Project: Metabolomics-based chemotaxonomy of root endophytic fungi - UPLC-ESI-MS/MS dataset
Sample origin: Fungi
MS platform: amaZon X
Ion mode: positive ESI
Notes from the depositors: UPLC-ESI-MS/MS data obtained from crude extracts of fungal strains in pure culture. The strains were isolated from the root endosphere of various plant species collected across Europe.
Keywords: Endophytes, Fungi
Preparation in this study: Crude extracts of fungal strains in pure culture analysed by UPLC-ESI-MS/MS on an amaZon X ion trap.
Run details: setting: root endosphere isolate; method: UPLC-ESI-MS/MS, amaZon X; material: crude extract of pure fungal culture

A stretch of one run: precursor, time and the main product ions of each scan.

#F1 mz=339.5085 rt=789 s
[321.2556, 100]
[303.2476, 34]
[255.1991, 17]
[177.1765, 12]
[185.1275, 11]
[149.1739, 9]
[157.0970, 9]
[181.0858, 8]
[223.1913, 8]
[171.0715, 8]

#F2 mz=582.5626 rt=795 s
[534.2495, 100]
[490.3141, 69]
[535.2129, 31]
[564.1953, 27]
[491.2563, 23]
[533.2296, 20]
[461.1801, 19]
[536.2496, 8]
[565.2223, 8]
[228.0661, 7]

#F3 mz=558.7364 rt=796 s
[439.3408, 100]
[278.1054, 45]
[302.0010, 42]
[440.3491, 40]
[541.2916, 38]
[213.9533, 36]
[539.2848, 33]
[347.2399, 26]
[530.1981, 23]
[479.2759, 23]

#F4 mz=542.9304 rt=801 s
[248.0331, 100]
[263.2135, 57]
[161.0617, 43]
[178.0722, 35]
[208.0669, 26]
[249.0364, 21]
[202.0911, 19]
[245.1955, 19]
[280.0835, 13]
[482.2275, 12]

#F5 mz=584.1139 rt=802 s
[490.2747, 100]
[564.2006, 80]
[534.2379, 59]
[533.2274, 48]
[491.2487, 30]
[535.2528, 26]
[565.2120, 24]
[228.0128, 14]
[536.2683, 14]
[302.0528, 13]

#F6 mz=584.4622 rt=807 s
[302.0505, 100]
[565.2787, 64]
[535.2499, 62]
[271.0450, 52]
[566.2928, 48]
[534.2615, 46]
[491.2999, 45]
[214.0002, 34]
[564.2700, 33]
[490.3955, 27]

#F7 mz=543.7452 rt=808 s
[248.0317, 100]
[161.0858, 64]
[263.2018, 51]
[178.0478, 46]
[245.1276, 22]
[207.9929, 20]
[249.0071, 17]
[265.2832, 14]
[247.1676, 12]
[220.0959, 11]

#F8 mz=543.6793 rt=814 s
[248.0352, 100]
[161.0573, 64]
[263.2008, 40]
[178.1024, 29]
[245.1675, 23]
[249.0188, 21]
[208.0502, 18]
[265.1790, 17]
[264.2054, 15]
[524.3527, 13]

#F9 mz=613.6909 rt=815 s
[314.0599, 100]
[564.2505, 61]
[335.1767, 31]
[299.1756, 23]
[594.2306, 23]
[563.2546, 21]
[565.2468, 20]
[315.1160, 18]
[332.0720, 15]
[301.1909, 15]

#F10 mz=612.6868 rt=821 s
[314.0292, 100]
[333.2279, 55]
[563.2184, 27]
[315.0576, 24]
[317.1990, 23]
[564.2786, 23]
[594.2001, 20]
[313.1412, 14]
[335.2104, 13]
[593.3396, 12]

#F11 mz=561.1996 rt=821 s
[543.4181, 100]
[541.3600, 62]
[281.2807, 60]
[542.2765, 54]
[544.4108, 39]
[433.3199, 33]
[278.0600, 27]
[345.0818, 27]
[450.2605, 27]
[407.3326, 21]

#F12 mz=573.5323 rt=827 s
[556.4859, 100]
[535.2690, 75]
[555.3058, 46]
[538.4479, 41]
[526.3502, 37]
[554.2919, 35]
[557.1800, 35]
[260.0219, 33]
[553.6022, 32]
[339.2809, 32]

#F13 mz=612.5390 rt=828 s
[333.1927, 100]
[595.3884, 32]
[335.1942, 28]
[315.1789, 27]
[555.3922, 20]
[307.2917, 19]
[334.1971, 18]
[317.1690, 13]
[545.3315, 9]
[299.1227, 9]

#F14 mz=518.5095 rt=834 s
[248.0504, 100]
[249.0131, 22]
[178.0350, 20]
[262.0488, 10]
[202.0532, 9]
[161.0370, 9]
[487.2390, 8]
[204.0433, 7]
[231.9846, 7]
[203.0969, 6]

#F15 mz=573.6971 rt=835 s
[556.2638, 100]
[557.4200, 34]
[300.0462, 15]
[538.4870, 15]
[280.3008, 12]
[293.2049, 11]
[539.5482, 10]
[556.5999, 9]
[555.4572, 9]
[455.3282, 8]

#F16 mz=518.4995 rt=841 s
[248.0243, 100]
[161.0763, 60]
[178.0705, 30]
[249.0371, 16]
[239.1899, 8]
[446.2650, 6]
[208.0334, 5]
[202.0708, 5]
[487.1724, 5]
[500.2686, 5]

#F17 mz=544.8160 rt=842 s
[527.3707, 100]
[525.3628, 47]
[248.0621, 33]
[526.3420, 26]
[528.3291, 22]
[265.2292, 17]
[161.0032, 12]
[331.1289, 11]
[178.0070, 10]
[247.2301, 10]

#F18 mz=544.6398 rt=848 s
[248.0195, 100]
[161.0292, 51]
[265.2560, 41]
[230.0659, 23]
[178.0265, 22]
[249.0099, 17]
[202.0385, 16]
[526.3103, 16]
[247.1852, 11]
[219.9760, 10]

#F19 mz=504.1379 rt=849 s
[271.1372, 100]
[485.3674, 97]
[291.1505, 86]
[273.1431, 71]
[309.1530, 68]
[255.1769, 60]
[289.1135, 52]
[253.0498, 47]
[486.4159, 43]
[211.1551, 42]

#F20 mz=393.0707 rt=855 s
[149.0241, 100]
[279.0625, 52]
[166.9990, 32]
[281.1318, 29]
[113.1299, 23]
[278.6944, 10]
[261.0003, 9]
[260.7916, 8]
[267.1469, 8]
[280.0944, 7]

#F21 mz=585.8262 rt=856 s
[566.2353, 100]
[492.2852, 64]
[567.2816, 55]
[568.3931, 46]
[293.1635, 39]
[467.2175, 38]
[331.1995, 36]
[569.3191, 33]
[565.1665, 29]
[371.1191, 28]

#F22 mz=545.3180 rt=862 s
[331.1400, 100]
[527.4351, 82]
[528.3640, 34]
[529.3196, 19]
[525.3680, 15]
[333.2192, 15]
[332.1577, 13]
[526.4402, 11]
[248.0326, 10]
[543.3419, 6]

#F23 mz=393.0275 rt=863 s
[268.1390, 100]
[269.1473, 29]
[149.0157, 23]
[267.1336, 19]
[279.0983, 11]
[289.1517, 8]
[253.1066, 8]
[166.9818, 7]
[281.0844, 7]
[171.0722, 6]

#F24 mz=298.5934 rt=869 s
[279.1178, 100]
[277.8657, 78]
[169.1534, 63]
[243.0341, 52]
[235.2404, 38]
[216.9748, 36]
[252.0220, 33]
[143.0212, 29]
[254.2717, 28]
[184.8655, 24]

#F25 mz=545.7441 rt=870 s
[529.3799, 100]
[527.3527, 53]
[331.2000, 36]
[528.3827, 30]
[333.2038, 17]
[248.0495, 10]
[250.1221, 8]
[543.4039, 7]
[232.0478, 7]
[525.3167, 7]

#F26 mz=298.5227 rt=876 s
[245.2404, 100]
[238.0840, 83]
[278.1781, 72]
[194.1153, 64]
[252.9608, 56]
[280.2138, 56]
[279.8970, 47]
[265.0527, 45]
[241.2094, 43]
[151.0598, 41]

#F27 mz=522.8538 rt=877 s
[465.3371, 100]
[298.3105, 67]
[270.3109, 62]
[297.1393, 33]
[237.0894, 16]
[407.2372, 15]
[463.1385, 14]
[409.3844, 13]
[505.3945, 12]
[351.1969, 12]

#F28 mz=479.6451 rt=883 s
[197.0955, 100]
[463.3177, 23]
[461.3905, 21]
[198.0511, 18]
[460.3250, 16]
[462.1572, 15]
[445.6573, 14]
[437.2654, 13]
[264.1088, 13]
[459.1164, 9]

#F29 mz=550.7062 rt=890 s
[298.3553, 100]
[535.4175, 50]
[299.3444, 14]
[533.1346, 5]
[283.0632, 4]
[393.1425, 3]
[296.2294, 3]
[358.1472, 3]
[419.1157, 3]
[465.1398, 3]

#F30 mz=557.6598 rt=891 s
[539.3168, 100]
[278.0729, 98]
[489.5486, 90]
[371.2195, 85]
[513.3242, 76]
[538.2361, 76]
[514.4418, 66]
[431.1027, 58]
[197.0921, 53]
[322.3655, 46]

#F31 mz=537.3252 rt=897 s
[255.1141, 100]
[502.5439, 19]
[197.0811, 17]
[256.1545, 14]
[213.1149, 13]
[491.3346, 12]
[520.3336, 11]
[253.1072, 10]
[520.6273, 8]
[375.3049, 5]

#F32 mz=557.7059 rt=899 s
[540.3553, 100]
[539.3715, 86]
[455.2830, 64]
[541.5112, 60]
[521.3922, 60]
[371.1893, 54]
[278.0582, 54]
[541.1665, 51]
[538.4733, 49]
[513.2313, 43]

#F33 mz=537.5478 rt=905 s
[255.1055, 100]
[518.4619, 37]
[256.1122, 24]
[519.4611, 22]
[520.3763, 13]
[213.1158, 10]
[497.2231, 10]
[280.1766, 9]
[197.1078, 9]
[491.1067, 7]

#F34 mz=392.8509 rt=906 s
[265.0983, 100]
[267.1394, 68]
[266.1237, 62]
[173.1081, 36]
[149.0990, 25]
[321.1780, 25]
[237.1030, 21]
[293.0569, 15]
[307.1713, 15]
[279.1349, 14]

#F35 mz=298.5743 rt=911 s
[237.1154, 100]
[278.1152, 91]
[211.2040, 89]
[162.2091, 79]
[167.8965, 56]
[135.0528, 49]
[245.1463, 44]
[229.9270, 16]
[100.9599, 8]
[256.2042, 7]

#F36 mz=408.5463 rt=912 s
[350.2281, 100]
[366.2883, 92]
[364.3031, 42]
[380.2171, 39]
[390.2945, 38]
[268.1504, 29]
[226.1178, 29]
[351.2358, 25]
[367.3203, 20]
[240.1478, 16]

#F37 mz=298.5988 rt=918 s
[252.7739, 100]
[281.3055, 90]
[182.0213, 73]
[186.0524, 66]
[218.1155, 59]
[280.0533, 57]
[216.1339, 51]
[251.1975, 5]

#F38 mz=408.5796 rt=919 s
[366.3087, 100]
[350.2542, 98]
[363.2727, 44]
[268.1455, 42]
[364.2682, 39]
[380.2954, 34]
[367.2589, 31]
[390.3507, 30]
[391.3209, 27]
[351.2700, 26]

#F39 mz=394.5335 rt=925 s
[134.1465, 100]
[268.1430, 53]
[323.2271, 41]
[269.1342, 21]
[322.2113, 20]
[135.1625, 11]
[173.1178, 10]
[309.1904, 8]
[267.1078, 8]
[213.0407, 7]

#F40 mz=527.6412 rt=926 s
[458.3386, 100]
[509.4066, 82]
[349.2125, 40]
[510.3631, 36]
[331.1514, 29]
[313.1895, 25]
[459.2922, 23]
[364.2469, 20]
[305.2697, 15]
[335.2939, 13]

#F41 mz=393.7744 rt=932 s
[268.1492, 100]
[269.1497, 31]
[267.1529, 23]
[335.2466, 12]
[211.1476, 9]
[251.1235, 9]
[323.2069, 7]
[291.1321, 6]
[199.0386, 5]
[309.1542, 5]

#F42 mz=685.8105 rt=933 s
[412.3033, 100]
[515.3798, 99]
[428.3349, 98]
[447.3344, 85]
[539.1783, 59]
[661.2184, 54]
[666.0845, 46]
[297.1755, 44]
[456.2093, 37]
[639.3653, 35]

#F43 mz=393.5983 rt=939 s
[268.1599, 100]
[269.1497, 37]
[267.1676, 22]
[335.2608, 13]
[211.1092, 8]
[251.1457, 7]
[199.0928, 7]
[291.1792, 5]
[375.2752, 5]
[309.1564, 5]

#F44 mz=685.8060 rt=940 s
[429.1514, 100]
[683.3683, 97]
[531.3978, 55]
[673.6782, 44]
[612.4645, 42]
[680.9281, 42]
[575.5545, 39]
[640.4257, 34]
[668.5109, 33]
[669.4810, 31]

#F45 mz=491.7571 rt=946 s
[473.4244, 100]
[474.3860, 26]
[277.1914, 25]
[259.1691, 18]
[241.1881, 12]
[377.2400, 8]
[260.1430, 6]
[475.4290, 4]
[163.1449, 4]
[295.1475, 3]

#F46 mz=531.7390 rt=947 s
[513.4498, 100]
[512.6089, 89]
[487.3342, 75]
[513.2098, 65]
[282.1786, 36]
[471.3030, 28]
[278.0220, 22]
[352.2081, 16]
[516.1808, 16]
[417.1746, 7]

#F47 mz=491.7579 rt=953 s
[473.4119, 100]
[474.4059, 28]
[259.2150, 22]
[277.1935, 21]
[241.1909, 11]
[377.3122, 9]
[163.1250, 4]
[242.1974, 3]
[353.2215, 3]
[260.2147, 3]

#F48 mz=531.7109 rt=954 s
[511.3366, 100]
[315.1411, 82]
[333.1522, 63]
[515.4182, 34]
[512.4835, 31]
[349.0908, 31]
[316.1423, 24]
[527.3023, 21]
[334.1724, 20]
[513.3563, 19]

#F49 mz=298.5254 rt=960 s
[278.2542, 100]
[202.0844, 95]
[250.2719, 46]
[268.1915, 37]
[156.1156, 36]
[133.0526, 34]
[269.1465, 33]
[197.2091, 31]
[150.0842, 26]
[223.1477, 14]

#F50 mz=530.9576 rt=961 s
[511.3929, 100]
[315.1831, 30]
[512.3408, 28]
[333.2101, 25]
[493.3796, 19]
[349.2244, 18]
[327.1783, 8]
[485.2335, 7]
[468.2196, 6]
[487.2985, 6]

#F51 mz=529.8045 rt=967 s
[511.3984, 100]
[512.4242, 36]
[315.1973, 10]
[493.3595, 7]
[316.1490, 6]
[513.4170, 6]
[485.3657, 6]
[435.3505, 5]
[527.6476, 4]
[494.2411, 3]

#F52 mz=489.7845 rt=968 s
[275.1526, 100]
[293.1425, 47]
[257.1460, 43]
[239.1419, 31]
[137.0718, 28]
[165.0563, 22]
[471.3864, 21]
[276.1405, 19]
[229.1733, 15]
[294.1958, 10]

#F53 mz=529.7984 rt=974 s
[511.4072, 100]
[512.4589, 34]
[315.1482, 13]
[493.3387, 10]
[333.2553, 6]
[316.2019, 5]
[435.3263, 5]
[513.3318, 4]
[510.2792, 4]
[524.6388, 3]

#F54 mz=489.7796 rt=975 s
[275.2061, 100]
[257.1475, 46]
[293.1445, 43]
[239.1328, 20]
[137.0656, 20]
[276.1695, 19]
[471.3871, 18]
[165.1522, 15]
[229.1992, 14]
[215.1409, 13]

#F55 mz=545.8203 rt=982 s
[529.4003, 100]
[529.1864, 75]
[527.3397, 50]
[487.2391, 48]
[499.2676, 34]
[255.2166, 33]
[501.3179, 31]
[481.2530, 30]
[526.3020, 28]
[528.4133, 27]

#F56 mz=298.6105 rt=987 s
[133.0218, 100]
[279.2486, 71]
[103.0214, 57]
[212.2405, 53]
[109.0217, 49]
[251.1777, 33]
[277.9584, 32]
[123.0533, 28]
[253.1444, 27]
[220.0208, 25]

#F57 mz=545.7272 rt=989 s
[529.3669, 100]
[527.3583, 70]
[487.2798, 56]
[431.2777, 50]
[507.2356, 40]
[508.3420, 39]
[543.4016, 37]
[528.2798, 32]
[499.2574, 25]
[488.2905, 23]

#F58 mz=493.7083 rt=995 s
[475.3654, 100]
[261.1810, 40]
[279.1722, 29]
[243.1915, 27]
[476.3492, 22]
[262.1976, 9]
[477.4731, 4]
[244.2012, 4]
[313.2063, 4]
[474.3457, 3]

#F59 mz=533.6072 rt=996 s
[285.2095, 100]
[515.6183, 88]
[515.4254, 78]
[364.2094, 72]
[474.2405, 50]
[490.2406, 46]
[303.0841, 39]
[489.4592, 32]
[221.1151, 32]
[275.1476, 31]

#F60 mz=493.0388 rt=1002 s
[277.1683, 100]
[295.2028, 69]
[475.4545, 20]
[278.2165, 18]
[241.1589, 17]
[167.1066, 15]
[296.1671, 14]
[279.2205, 13]
[259.1927, 12]
[261.2574, 10]
